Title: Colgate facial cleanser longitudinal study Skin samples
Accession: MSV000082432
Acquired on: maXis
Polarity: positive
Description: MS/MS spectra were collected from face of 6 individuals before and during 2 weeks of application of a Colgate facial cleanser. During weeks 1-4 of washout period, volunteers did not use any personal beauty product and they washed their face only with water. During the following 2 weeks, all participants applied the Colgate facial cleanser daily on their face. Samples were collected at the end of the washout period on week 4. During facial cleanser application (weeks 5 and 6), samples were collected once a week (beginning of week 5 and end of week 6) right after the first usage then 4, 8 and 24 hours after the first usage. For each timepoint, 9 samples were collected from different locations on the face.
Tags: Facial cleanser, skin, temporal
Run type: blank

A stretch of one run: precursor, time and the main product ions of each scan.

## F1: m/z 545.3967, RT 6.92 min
163.118 / 4 | 175.143 / 4 | 185.133 / 5 | 196.120 / 5 | 199.151 / 12 |
208.097 / 4 | 219.171 / 5 | 227.125 / 6 | 240.126 / 5 | 242.138 / 4 |
245.149 / 8 | 251.169 / 4 | 297.227 / 4 | 305.186 / 4 | 307.200 / 4 |
313.198 / 4 | 319.220 / 5 | 323.252 / 4 | 331.232 / 4 | 333.240 / 4 |
337.102 / 4 | 349.206 / 4 | 367.266 / 5 | 373.246 / 7 | 374.238 / 6 |
385.399 / 4 | 423.315 / 5 | 425.321 / 4 | 435.265 / 6 | 465.342 / 7 |
470.296 / 4 | 473.320 / 4 | 483.343 / 6 | 527.351 / 5 | 543.360 / 10 |
545.402 / 100

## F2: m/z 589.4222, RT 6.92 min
94.073 / 5 | 99.076 / 6 | 107.083 / 4 | 115.075 / 5 | 163.072 / 10 |
181.086 / 5 | 190.132 / 6 | 193.086 / 4 | 195.105 / 5 | 197.008 / 6 |
207.133 / 5 | 211.100 / 5 | 213.114 / 6 | 214.129 / 7 | 279.196 / 7 |
281.169 / 4 | 283.195 / 5 | 303.197 / 4 | 306.148 / 5 | 311.307 / 5 |
323.277 / 7 | 331.178 / 4 | 333.218 / 4 | 350.224 / 6 | 409.345 / 12 |
411.280 / 4 | 427.349 / 4 | 446.282 / 4 | 453.322 / 6 | 480.347 / 6 |
495.288 / 5 | 550.432 / 5 | 551.382 / 7 | 572.445 / 8 | 587.388 / 26 |
589.426 / 100

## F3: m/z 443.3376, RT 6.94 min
91.053 / 4 | 93.068 / 5 | 97.063 / 5 | 103.038 / 5 | 109.009 / 4 |
111.081 / 6 | 113.063 / 4 | 117.050 / 5 | 125.061 / 4 | 125.094 / 10 |
159.072 / 5 | 163.146 / 5 | 175.148 / 6 | 184.070 / 5 | 190.125 / 5 |
191.185 / 6 | 195.173 / 5 | 217.198 / 9 | 223.151 / 5 | 227.108 / 4 |
227.136 / 4 | 269.192 / 4 | 281.245 / 9 | 285.261 / 4 | 295.242 / 4 |
297.190 / 4 | 317.205 / 4 | 327.225 / 4 | 333.210 / 4 | 343.180 / 4 |
405.334 / 4 | 423.356 / 4 | 424.269 / 4 | 425.391 / 6 | 441.272 / 5 |
443.334 / 100

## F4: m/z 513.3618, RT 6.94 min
95.086 / 31 | 112.082 / 33 | 121.100 / 71 | 125.046 / 32 | 127.034 / 67 |
141.079 / 49 | 149.135 / 32 | 173.131 / 31 | 177.117 / 47 | 193.075 / 29 |
199.111 / 30 | 199.144 / 37 | 201.141 / 44 | 205.199 / 45 | 217.195 / 35 |
223.168 / 35 | 224.160 / 33 | 245.143 / 50 | 260.171 / 50 | 263.239 / 34 |
271.112 / 36 | 279.185 / 41 | 289.184 / 33 | 293.206 / 37 | 309.170 / 32 |
313.280 / 40 | 353.271 / 43 | 358.208 / 41 | 362.238 / 32 | 399.301 / 31 |
429.296 / 30 | 453.360 / 30 | 455.318 / 37 | 479.394 / 32 | 511.293 / 44 |
511.349 / 100

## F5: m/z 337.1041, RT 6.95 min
133.069 / 6 | 139.113 / 5 | 157.100 / 4 | 164.152 / 4 | 170.085 / 5 |
173.045 / 2 | 174.963 / 6 | 183.092 / 4 | 193.155 / 5 | 221.134 / 4 |
275.237 / 5 | 283.148 / 9 | 291.209 / 5 | 303.159 / 1 | 321.133 / 4 |
321.296 / 4 | 335.144 / 3 | 335.242 / 4 | 337.104 / 100

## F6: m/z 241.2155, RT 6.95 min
95.087 / 79 | 109.099 / 70 | 125.093 / 55 | 139.119 / 82 | 171.137 / 88 |
185.158 / 74 | 199.145 / 38 | 220.031 / 57 | 223.204 / 100 | 241.212 / 96

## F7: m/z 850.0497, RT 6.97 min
143.081 / 7 | 179.104 / 7 | 184.071 / 6 | 194.155 / 6 | 205.105 / 7 |
213.110 / 10 | 241.199 / 7 | 267.993 / 7 | 289.226 / 6 | 291.109 / 7 |
313.211 / 9 | 328.979 / 8 | 350.244 / 7 | 359.952 / 7 | 391.940 / 12 |
431.953 / 12 | 432.370 / 7 | 437.334 / 9 | 459.331 / 7 | 493.314 / 7 |
509.315 / 7 | 563.965 / 9 | 664.470 / 7 | 676.003 / 14 | 676.981 / 7 |
677.025 / 7 | 717.481 / 7 | 807.996 / 100 | 808.998 / 15 | 833.495 / 7 |
846.485 / 11 | 847.509 / 11 | 847.580 / 7 | 847.633 / 9 | 848.502 / 31 |
850.043 / 48

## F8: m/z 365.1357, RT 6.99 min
93.069 / 14 | 95.083 / 16 | 115.078 / 13 | 151.094 / 12 | 153.086 / 8 |
163.113 / 11 | 209.119 / 11 | 227.172 / 6 | 233.152 / 11 | 235.188 / 16 |
243.088 / 11 | 250.160 / 10 | 262.210 / 9 | 263.318 / 9 | 287.238 / 12 |
291.269 / 12 | 303.235 / 16 | 304.235 / 10 | 304.287 / 13 | 308.197 / 11 |
321.243 / 15 | 344.197 / 11 | 347.324 / 5 | 348.305 / 10 | 349.266 / 9 |
363.207 / 9 | 363.264 / 9 | 363.287 / 25 | 365.140 / 100

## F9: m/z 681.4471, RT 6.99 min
103.986 / 15 | 153.085 / 17 | 163.117 / 25 | 173.098 / 18 | 183.104 / 27 |
189.108 / 17 | 213.117 / 16 | 223.130 / 22 | 227.124 / 28 | 228.141 / 18 |
236.170 / 17 | 249.184 / 18 | 259.150 / 17 | 273.186 / 21 | 275.200 / 16 |
287.151 / 17 | 337.097 / 29 | 337.263 / 16 | 361.214 / 15 | 365.141 / 30 |
383.185 / 16 | 391.300 / 27 | 393.327 / 21 | 397.215 / 28 | 415.236 / 39 |
417.311 / 20 | 435.322 / 44 | 436.350 / 17 | 437.327 / 27 | 493.344 / 20 |
509.385 / 21 | 663.413 / 27 | 664.451 / 17 | 665.456 / 27 | 678.492 / 20 |
679.433 / 100

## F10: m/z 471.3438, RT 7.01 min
107.083 / 8 | 159.121 / 8 | 166.050 / 7 | 175.110 / 6 | 177.022 / 6 |
178.165 / 8 | 189.113 / 7 | 189.164 / 8 | 190.141 / 7 | 197.000 / 6 |
199.145 / 7 | 201.166 / 6 | 217.190 / 7 | 233.188 / 7 | 241.174 / 6 |
255.209 / 6 | 258.233 / 8 | 259.199 / 8 | 261.143 / 7 | 263.236 / 7 |
267.212 / 6 | 271.204 / 9 | 277.193 / 10 | 313.260 / 9 | 331.277 / 6 |
351.293 / 9 | 437.333 / 6 | 451.281 / 7 | 453.330 / 13 | 453.356 / 11 |
454.331 / 12 | 468.370 / 13 | 469.297 / 19 | 469.332 / 9 | 469.367 / 8 |
471.341 / 100

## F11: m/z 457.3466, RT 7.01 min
107.088 / 7 | 109.101 / 7 | 111.043 / 12 | 122.101 / 6 | 123.115 / 11 |
127.073 / 5 | 135.043 / 8 | 147.122 / 6 | 149.133 / 9 | 153.055 / 8 |
165.127 / 8 | 167.104 / 6 | 167.138 / 5 | 177.050 / 8 | 177.122 / 7 |
201.165 / 6 | 207.173 / 7 | 211.203 / 7 | 223.126 / 6 | 234.184 / 6 |
243.093 / 9 | 243.178 / 6 | 261.110 / 6 | 265.110 / 7 | 265.248 / 6 |
276.168 / 8 | 279.246 / 8 | 295.226 / 6 | 305.285 / 5 | 359.263 / 6 |
387.296 / 5 | 439.324 / 9 | 441.381 / 9 | 455.291 / 5 | 455.344 / 9 |
457.350 / 100

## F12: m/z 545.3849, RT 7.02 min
109.061 / 9 | 110.069 / 6 | 159.064 / 8 | 167.096 / 7 | 201.169 / 6 |
214.171 / 6 | 227.133 / 10 | 245.137 / 13 | 249.189 / 8 | 263.045 / 36 |
264.051 / 11 | 266.197 / 6 | 277.174 / 11 | 277.197 / 6 | 305.126 / 7 |
319.110 / 26 | 329.206 / 15 | 355.275 / 6 | 375.170 / 63 | 403.267 / 9 |
407.327 / 6 | 431.233 / 31 | 438.196 / 6 | 467.345 / 13 | 472.268 / 6 |
483.331 / 7 | 485.355 / 13 | 485.388 / 6 | 487.294 / 100 | 488.302 / 17 |
509.379 / 6 | 525.348 / 7 | 525.372 / 9 | 543.361 / 27 | 543.520 / 7 |
545.392 / 74

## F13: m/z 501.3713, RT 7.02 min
105.066 / 3 | 107.092 / 6 | 109.105 / 6 | 137.100 / 6 | 153.121 / 4 |
161.063 / 7 | 165.126 / 3 | 169.099 / 4 | 189.108 / 7 | 210.121 / 5 |
229.127 / 4 | 233.078 / 5 | 233.156 / 5 | 237.155 / 3 | 251.123 / 4 |
259.105 / 4 | 271.168 / 4 | 279.108 / 4 | 287.226 / 4 | 301.288 / 5 |
305.287 / 4 | 312.258 / 4 | 325.190 / 5 | 343.224 / 5 | 343.274 / 5 |
359.227 / 5 | 363.261 / 5 | 373.340 / 4 | 385.237 / 4 | 483.308 / 4 |
483.366 / 3 | 485.363 / 5 | 487.303 / 12 | 499.298 / 14 | 499.375 / 100 |
501.371 / 59

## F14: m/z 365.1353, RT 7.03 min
111.076 / 7 | 113.093 / 3 | 123.045 / 6 | 126.134 / 6 | 149.132 / 6 |
202.174 / 8 | 237.179 / 14 | 251.044 / 2 | 269.051 / 9 | 288.294 / 3 |
309.256 / 9 | 323.171 / 8 | 335.159 / 10 | 337.188 / 10 | 348.186 / 5 |
365.135 / 100

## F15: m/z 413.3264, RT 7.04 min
86.093 / 6 | 109.067 / 7 | 130.085 / 6 | 131.067 / 4 | 154.094 / 5 |
160.087 / 6 | 165.059 / 5 | 169.121 / 6 | 173.092 / 4 | 175.111 / 8 |
175.157 / 8 | 177.089 / 4 | 179.144 / 6 | 181.086 / 8 | 189.168 / 7 |
201.082 / 4 | 203.170 / 14 | 211.153 / 5 | 223.167 / 5 | 230.128 / 7 |
232.173 / 5 | 254.185 / 6 | 265.214 / 5 | 271.275 / 4 | 287.192 / 4 |
288.212 / 3 | 289.221 / 5 | 293.209 / 6 | 340.188 / 6 | 359.257 / 4 |
377.305 / 4 | 378.307 / 3 | 393.350 / 3 | 397.293 / 6 | 411.323 / 5 |
413.321 / 100

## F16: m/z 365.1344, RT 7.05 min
87.040 / 8 | 135.119 / 6 | 149.019 / 9 | 164.159 / 10 | 183.133 / 6 |
197.097 / 6 | 237.110 / 6 | 237.182 / 5 | 251.172 / 5 | 251.238 / 7 |
252.105 / 7 | 259.235 / 6 | 263.203 / 6 | 289.211 / 4 | 295.222 / 4 |
303.235 / 14 | 305.252 / 3 | 327.266 / 6 | 347.183 / 5 | 347.309 / 4 |
349.189 / 5 | 349.266 / 11 | 363.176 / 8 | 363.220 / 7 | 363.280 / 8 |
365.135 / 100

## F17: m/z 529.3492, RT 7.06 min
95.081 / 12 | 145.105 / 13 | 175.069 / 10 | 178.122 / 11 | 189.092 / 13 |
189.167 / 11 | 190.072 / 11 | 191.174 / 17 | 201.129 / 10 | 209.119 / 16 |
211.134 / 13 | 232.105 / 10 | 233.112 / 13 | 247.134 / 20 | 253.125 / 11 |
255.126 / 13 | 261.135 / 12 | 279.198 / 13 | 295.257 / 11 | 301.126 / 12 |
319.107 / 12 | 321.236 / 13 | 325.199 / 14 | 337.226 / 11 | 387.247 / 23 |
450.313 / 12 | 452.328 / 14 | 467.314 / 23 | 468.325 / 18 | 477.339 / 14 |
491.376 / 14 | 493.371 / 14 | 509.038 / 13 | 513.358 / 12 | 527.333 / 26 |
529.351 / 100

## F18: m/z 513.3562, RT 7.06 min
93.068 / 10 | 95.085 / 14 | 105.073 / 12 | 115.074 / 14 | 151.118 / 12 |
153.097 / 13 | 177.165 / 10 | 179.106 / 13 | 181.127 / 12 | 183.136 / 11 |
187.146 / 11 | 195.067 / 11 | 195.181 / 14 | 207.135 / 12 | 211.134 / 10 |
215.129 / 14 | 227.126 / 10 | 233.116 / 14 | 260.128 / 10 | 283.270 / 12 |
310.206 / 10 | 317.209 / 13 | 345.205 / 15 | 351.289 / 13 | 383.305 / 10 |
397.270 / 27 | 398.271 / 21 | 409.314 / 11 | 417.283 / 11 | 433.334 / 13 |
456.311 / 11 | 493.366 / 17 | 495.341 / 10 | 511.366 / 23 | 511.413 / 14 |
513.351 / 100

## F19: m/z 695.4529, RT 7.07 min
93.069 / 15 | 125.096 / 18 | 158.122 / 12 | 163.146 / 12 | 184.073 / 15 |
187.043 / 14 | 192.132 / 13 | 208.175 / 12 | 209.089 / 12 | 209.114 / 19 |
213.110 / 12 | 227.131 / 61 | 245.230 / 12 | 247.162 / 21 | 266.216 / 13 |
290.211 / 16 | 293.211 / 17 | 311.300 / 16 | 342.247 / 13 | 355.309 / 13 |
371.243 / 14 | 376.296 / 12 | 379.137 / 12 | 407.371 / 12 | 415.246 / 22 |
415.326 / 13 | 433.336 / 13 | 489.366 / 17 | 507.369 / 26 | 661.452 / 13 |
663.439 / 16 | 675.456 / 15 | 677.466 / 31 | 692.494 / 40 | 693.453 / 43 |
695.455 / 100

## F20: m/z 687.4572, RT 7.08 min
95.086 / 41 | 113.060 / 37 | 123.076 / 31 | 126.099 / 33 | 131.081 / 40 |
187.113 / 37 | 189.111 / 62 | 199.114 / 32 | 202.133 / 35 | 210.120 / 31 |
227.130 / 100 | 238.144 / 47 | 243.137 / 43 | 253.224 / 33 | 263.211 / 35 |
271.226 / 32 | 274.159 / 32 | 282.285 / 36 | 321.193 / 37 | 325.211 / 40 |
337.220 / 43 | 343.256 / 38 | 344.236 / 46 | 369.180 / 33 | 387.211 / 41 |
387.241 / 47 | 398.227 / 77 | 413.301 / 39 | 415.232 / 42 | 418.225 / 45 |
481.357 / 67 | 497.375 / 54 | 604.407 / 40 | 634.513 / 44 | 649.421 / 40 |
685.430 / 63

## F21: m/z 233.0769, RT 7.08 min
189.126 / 14 | 217.101 / 4 | 233.079 / 100

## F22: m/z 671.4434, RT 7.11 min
95.049 / 27 | 107.087 / 67 | 159.115 / 35 | 165.091 / 36 | 177.171 / 31 |
181.114 / 40 | 182.114 / 28 | 185.131 / 30 | 189.111 / 70 | 207.141 / 41 |
208.138 / 28 | 227.125 / 47 | 229.160 / 27 | 239.129 / 47 | 241.104 / 32 |
245.187 / 32 | 265.155 / 29 | 266.158 / 28 | 267.190 / 29 | 277.204 / 51 |
288.151 / 26 | 293.136 / 32 | 317.206 / 36 | 344.180 / 40 | 435.338 / 29 |
460.311 / 32 | 483.347 / 49 | 485.352 / 36 | 624.450 / 28 | 625.402 / 33 |
635.446 / 35 | 653.435 / 56 | 654.426 / 31 | 669.417 / 90 | 669.461 / 33 |
671.440 / 100

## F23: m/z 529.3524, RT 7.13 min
118.081 / 11 | 123.040 / 14 | 125.053 / 10 | 127.113 / 10 | 133.103 / 10 |
137.059 / 11 | 172.103 / 14 | 175.133 / 11 | 187.126 / 13 | 189.089 / 19 |
191.188 / 10 | 193.126 / 9 | 195.136 / 17 | 207.102 / 15 | 211.131 / 14 |
225.152 / 19 | 227.128 / 19 | 233.111 / 16 | 235.127 / 16 | 247.134 / 13 |
251.166 / 12 | 305.243 / 12 | 308.198 / 11 | 309.252 / 10 | 313.271 / 10 |
320.228 / 19 | 345.206 / 9 | 347.223 / 9 | 349.311 / 10 | 397.267 / 16 |
453.373 / 9 | 472.355 / 12 | 509.356 / 13 | 510.387 / 10 | 527.335 / 31 |
529.355 / 100

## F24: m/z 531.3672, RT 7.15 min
95.048 / 10 | 105.034 / 8 | 111.080 / 7 | 125.055 / 8 | 163.077 / 7 |
165.091 / 8 | 167.145 / 7 | 175.139 / 6 | 184.071 / 8 | 192.182 / 6 |
197.097 / 7 | 227.193 / 8 | 228.179 / 10 | 233.110 / 12 | 241.204 / 12 |
243.147 / 9 | 244.180 / 8 | 248.137 / 11 | 273.185 / 6 | 275.165 / 7 |
293.145 / 12 | 299.239 / 7 | 301.258 / 10 | 315.233 / 7 | 321.245 / 12 |
328.143 / 8 | 332.245 / 9 | 356.257 / 8 | 384.217 / 7 | 391.254 / 7 |
405.281 / 8 | 425.318 / 7 | 493.316 / 9 | 512.348 / 8 | 529.353 / 52 |
531.366 / 100

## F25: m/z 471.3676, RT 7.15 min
85.063 / 17 | 95.085 / 22 | 96.052 / 17 | 111.047 / 25 | 111.113 / 18 |
129.092 / 15 | 167.105 / 19 | 167.149 / 16 | 169.088 / 41 | 173.053 / 16 |
181.087 / 15 | 189.165 / 15 | 193.095 / 18 | 197.106 / 15 | 201.152 / 16 |
216.105 / 16 | 230.072 / 15 | 236.188 / 15 | 245.135 / 14 | 265.177 / 20 |
281.227 / 17 | 309.246 / 15 | 313.252 / 29 | 362.241 / 15 | 370.316 / 16 |
384.349 / 23 | 435.350 / 23 | 438.379 / 15 | 453.322 / 19 | 453.363 / 36 |
455.337 / 15 | 455.356 / 18 | 468.353 / 15 | 469.296 / 39 | 469.328 / 44 |
471.366 / 100

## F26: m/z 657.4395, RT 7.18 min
137.059 / 25 | 155.076 / 26 | 157.106 / 49 | 167.104 / 47 | 173.132 / 31 |
183.174 / 25 | 190.115 / 42 | 201.161 / 24 | 217.137 / 34 | 239.143 / 30 |
251.157 / 26 | 251.190 / 29 | 267.165 / 25 | 270.191 / 27 | 271.164 / 30 |
319.238 / 26 | 321.243 / 25 | 322.245 / 25 | 341.169 / 29 | 347.239 / 26 |
373.276 / 34 | 403.299 / 26 | 405.318 / 29 | 423.317 / 31 | 424.321 / 42 |
433.305 / 44 | 434.305 / 28 | 435.314 / 40 | 451.318 / 90 | 453.336 / 37 |
469.330 / 78 | 470.338 / 42 | 488.342 / 27 | 639.401 / 45 | 655.450 / 96 |
657.431 / 100

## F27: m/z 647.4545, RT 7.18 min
99.079 / 43 | 113.100 / 36 | 135.080 / 38 | 184.184 / 43 | 187.115 / 37 |
191.177 / 36 | 209.114 / 40 | 223.133 / 40 | 226.162 / 45 | 227.136 / 38 |
244.148 / 41 | 249.191 / 38 | 267.156 / 55 | 267.202 / 55 | 276.157 / 39 |
297.237 / 36 | 297.260 / 46 | 307.231 / 36 | 313.220 / 44 | 334.185 / 36 |
341.254 / 37 | 349.172 / 36 | 350.241 / 40 | 353.250 / 37 | 417.259 / 39 |
425.350 / 36 | 426.357 / 47 | 439.317 / 49 | 441.382 / 53 | 457.323 / 45 |
459.358 / 41 | 549.371 / 40 | 631.477 / 60 | 644.444 / 44 | 645.384 / 99 |
645.443 / 100

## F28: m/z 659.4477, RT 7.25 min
97.100 / 20 | 109.103 / 17 | 127.062 / 17 | 135.084 / 25 | 144.114 / 19 |
145.102 / 26 | 166.075 / 18 | 171.099 / 16 | 172.122 / 20 | 175.111 / 28 |
185.133 / 19 | 188.127 / 21 | 193.161 / 21 | 201.158 / 20 | 223.147 / 18 |
257.152 / 29 | 259.170 / 22 | 281.184 / 19 | 319.188 / 23 | 327.261 / 16 |
371.259 / 20 | 407.319 / 16 | 419.335 / 17 | 436.346 / 25 | 451.311 / 18 |
453.327 / 40 | 454.334 / 24 | 467.329 / 28 | 469.330 / 49 | 471.349 / 37 |
641.450 / 20 | 642.446 / 31 | 643.452 / 22 | 656.397 / 25 | 657.434 / 66 |
659.453 / 100

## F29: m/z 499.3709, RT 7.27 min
91.058 / 4 | 107.093 / 4 | 109.067 / 5 | 109.102 / 4 | 127.074 / 4 |
131.071 / 4 | 146.067 / 4 | 151.109 / 5 | 175.150 / 4 | 183.099 / 4 |
187.097 / 4 | 187.147 / 5 | 189.128 / 5 | 191.067 / 4 | 193.129 / 6 |
197.113 / 4 | 207.100 / 12 | 215.144 / 5 | 227.092 / 4 | 241.141 / 4 |
245.133 / 4 | 275.157 / 4 | 313.273 / 4 | 355.284 / 14 | 373.179 / 4 |
379.213 / 6 | 411.332 / 5 | 464.228 / 4 | 481.350 / 4 | 481.414 / 7 |
482.365 / 4 | 483.407 / 5 | 496.348 / 5 | 497.222 / 4 | 497.354 / 36 |
499.375 / 100

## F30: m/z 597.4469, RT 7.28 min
91.058 / 18 | 105.067 / 21 | 131.090 / 20 | 138.136 / 19 | 161.091 / 18 |
163.076 / 18 | 199.090 / 22 | 201.167 / 23 | 209.046 / 20 | 219.043 / 20 |
225.151 / 17 | 229.152 / 19 | 239.185 / 32 | 245.151 / 19 | 245.230 / 22 |
247.172 / 26 | 265.189 / 27 | 297.136 / 21 | 300.217 / 18 | 313.284 / 19 |
336.262 / 18 | 371.322 / 20 | 393.319 / 28 | 394.326 / 21 | 397.390 / 34 |
409.303 / 18 | 419.330 / 19 | 420.343 / 18 | 437.337 / 39 | 438.338 / 24 |
439.316 / 17 | 553.426 / 18 | 563.423 / 20 | 579.449 / 40 | 595.389 / 38 |
597.451 / 100

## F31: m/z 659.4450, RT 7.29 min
107.082 / 26 | 157.137 / 24 | 159.082 / 32 | 165.092 / 27 | 179.114 / 24 |
205.083 / 33 | 223.127 / 25 | 245.144 / 39 | 253.216 / 33 | 257.114 / 24 |
269.156 / 25 | 270.172 / 37 | 281.146 / 31 | 297.252 / 34 | 299.254 / 28 |
313.162 / 25 | 313.269 / 23 | 330.224 / 27 | 345.265 / 24 | 365.274 / 23 |
367.279 / 26 | 380.223 / 28 | 407.329 / 45 | 409.311 / 39 | 427.368 / 38 |
435.332 / 32 | 447.277 / 24 | 451.309 / 25 | 469.335 / 43 | 471.347 / 37 |
481.354 / 28 | 499.296 / 24 | 639.431 / 24 | 656.481 / 26 | 657.430 / 100 |
659.450 / 89

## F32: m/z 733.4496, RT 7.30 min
104.068 / 4 | 157.152 / 7 | 176.156 / 5 | 190.115 / 5 | 210.125 / 4 |
219.176 / 5 | 227.206 / 4 | 231.178 / 4 | 235.132 / 4 | 245.144 / 6 |
249.191 / 4 | 253.142 / 4 | 257.180 / 4 | 265.163 / 6 | 273.155 / 4 |
299.162 / 6 | 305.169 / 6 | 321.199 / 4 | 355.237 / 4 | 383.199 / 4 |
401.269 / 6 | 411.321 / 4 | 433.215 / 4 | 437.218 / 10 | 438.212 / 4 |
453.272 / 5 | 512.363 / 4 | 545.350 / 7 | 563.363 / 4 | 602.451 / 4 |
663.505 / 4 | 698.475 / 5 | 717.486 / 4 | 730.486 / 8 | 731.476 / 29 |
733.449 / 100

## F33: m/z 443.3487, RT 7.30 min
93.071 / 71 | 95.085 / 81 | 97.100 / 78 | 115.075 / 83 | 117.090 / 49 |
121.103 / 100 | 123.112 / 62 | 137.097 / 50 | 143.090 / 73 | 149.100 / 52 |
149.134 / 61 | 157.102 / 50 | 169.078 / 62 | 183.097 / 64 | 185.129 / 49 |
207.139 / 78 | 212.119 / 51 | 213.170 / 66 | 215.176 / 61 | 217.198 / 55 |
231.138 / 63 | 253.203 / 50 | 255.191 / 64 | 257.156 / 72 | 259.247 / 50 |
268.211 / 54 | 269.180 / 64 | 319.269 / 55 | 367.309 / 52 | 369.281 / 98 |
387.332 / 74 | 407.352 / 66 | 427.358 / 76 | 441.285 / 50 | 441.325 / 78 |
441.374 / 54

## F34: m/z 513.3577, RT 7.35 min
93.065 / 14 | 95.052 / 14 | 97.097 / 13 | 99.044 / 31 | 136.116 / 12 |
137.129 / 12 | 139.070 / 13 | 153.124 / 12 | 161.131 / 30 | 163.109 / 14 |
165.092 / 21 | 166.095 / 28 | 175.107 / 19 | 195.169 / 12 | 209.155 / 14 |
211.133 / 37 | 229.107 / 12 | 263.089 / 13 | 263.244 / 14 | 283.265 / 31 |
284.272 / 12 | 293.223 / 11 | 301.179 / 14 | 312.241 / 13 | 313.273 / 16 |
355.265 / 12 | 368.352 / 20 | 371.262 / 11 | 397.284 / 20 | 403.240 / 12 |
453.350 / 23 | 493.343 / 18 | 497.335 / 19 | 510.323 / 12 | 511.336 / 36 |
513.360 / 100

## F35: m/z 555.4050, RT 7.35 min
93.072 / 9 | 99.080 / 17 | 109.064 / 12 | 119.090 / 8 | 124.084 / 12 |
125.129 / 9 | 167.108 / 14 | 189.164 / 8 | 191.175 / 11 | 201.111 / 12 |
203.184 / 8 | 204.110 / 11 | 209.112 / 7 | 211.096 / 12 | 219.137 / 7 |
226.126 / 8 | 227.129 / 8 | 243.214 / 9 | 247.168 / 12 | 250.143 / 7 |
255.153 / 10 | 263.179 / 8 | 265.145 / 9 | 271.194 / 9 | 317.209 / 9 |
349.288 / 10 | 353.299 / 7 | 357.230 / 10 | 509.383 / 14 | 520.384 / 11 |
535.385 / 11 | 537.381 / 17 | 540.390 / 11 | 552.433 / 10 | 553.383 / 25 |
555.397 / 100

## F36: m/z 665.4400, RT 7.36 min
117.068 / 7 | 125.097 / 7 | 129.053 / 7 | 163.112 / 15 | 165.127 / 8 |
166.081 / 9 | 187.110 / 9 | 189.117 / 8 | 201.160 / 11 | 211.096 / 8 |
239.094 / 8 | 245.134 / 7 | 245.181 / 7 | 255.167 / 8 | 271.142 / 8 |
271.208 / 7 | 281.146 / 8 | 281.189 / 7 | 281.269 / 7 | 333.216 / 7 |
337.107 / 9 | 351.263 / 8 | 363.299 / 7 | 369.236 / 8 | 387.243 / 8 |
415.232 / 9 | 435.327 / 8 | 437.267 / 7 | 477.373 / 9 | 481.388 / 7 |
493.316 / 9 | 569.369 / 8 | 648.463 / 8 | 662.424 / 18 | 663.430 / 35 |
665.443 / 100

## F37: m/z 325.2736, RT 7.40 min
95.084 / 35 | 97.065 / 11 | 99.077 / 9 | 109.098 / 32 | 109.878 / 25 |
111.114 / 19 | 125.132 / 20 | 141.091 / 29 | 143.111 / 18 | 161.129 / 18 |
162.133 / 29 | 165.132 / 28 | 171.140 / 18 | 179.175 / 18 | 189.112 / 22 |
196.090 / 21 | 203.177 / 30 | 227.194 / 18 | 242.171 / 14 | 245.225 / 63 |
246.225 / 7 | 263.235 / 100 | 263.274 / 23 | 264.233 / 18 | 285.285 / 10 |
289.221 / 13 | 303.927 / 21 | 323.289 / 17

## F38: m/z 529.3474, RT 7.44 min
109.104 / 17 | 123.077 / 16 | 123.115 / 16 | 133.064 / 25 | 150.136 / 33 |
151.038 / 16 | 155.106 / 16 | 167.108 / 22 | 173.129 / 30 | 175.101 / 15 |
181.089 / 23 | 184.077 / 17 | 191.183 / 20 | 254.150 / 14 | 261.140 / 16 |
269.065 / 21 | 273.223 / 18 | 293.297 / 16 | 314.215 / 15 | 321.209 / 15 |
335.226 / 18 | 337.218 / 16 | 337.317 / 19 | 341.317 / 19 | 351.288 / 15 |
377.223 / 22 | 389.286 / 17 | 397.268 / 25 | 432.297 / 19 | 451.315 / 15 |
457.332 / 22 | 473.374 / 17 | 491.399 / 15 | 526.342 / 16 | 527.367 / 47 |
529.354 / 100

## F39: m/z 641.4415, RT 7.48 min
97.027 / 34 | 107.089 / 41 | 111.086 / 46 | 114.070 / 40 | 170.121 / 37 |
173.020 / 33 | 193.198 / 36 | 195.150 / 34 | 203.179 / 37 | 215.137 / 52 |
217.120 / 36 | 225.161 / 43 | 241.131 / 43 | 255.131 / 44 | 273.266 / 41 |
275.236 / 37 | 295.194 / 36 | 311.199 / 46 | 313.181 / 41 | 313.218 / 44 |
327.229 / 43 | 337.276 / 34 | 397.337 / 37 | 433.311 / 46 | 438.345 / 75 |
453.328 / 58 | 466.360 / 34 | 485.316 / 35 | 544.454 / 41 | 623.413 / 46 |
623.460 / 59 | 624.437 / 38 | 625.454 / 57 | 638.448 / 52 | 639.422 / 100 |
639.453 / 75

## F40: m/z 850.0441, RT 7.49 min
109.100 / 4 | 139.107 / 4 | 149.056 / 4 | 149.135 / 5 | 161.041 / 7 |
164.113 / 5 | 191.105 / 4 | 203.144 / 6 | 207.108 / 6 | 211.114 / 6 |
212.919 / 5 | 242.110 / 5 | 269.190 / 5 | 298.931 / 4 | 299.164 / 4 |
301.169 / 5 | 318.205 / 4 | 363.284 / 5 | 392.212 / 5 | 405.184 / 4 |
560.274 / 4 | 597.360 / 4 | 638.384 / 4 | 655.974 / 6 | 675.972 / 9 |
676.996 / 4 | 807.930 / 4 | 807.996 / 100 | 808.995 / 8 | 829.534 / 5 |
846.574 / 4 | 847.506 / 11 | 847.557 / 4 | 847.600 / 9 | 848.540 / 10 |
850.052 / 23
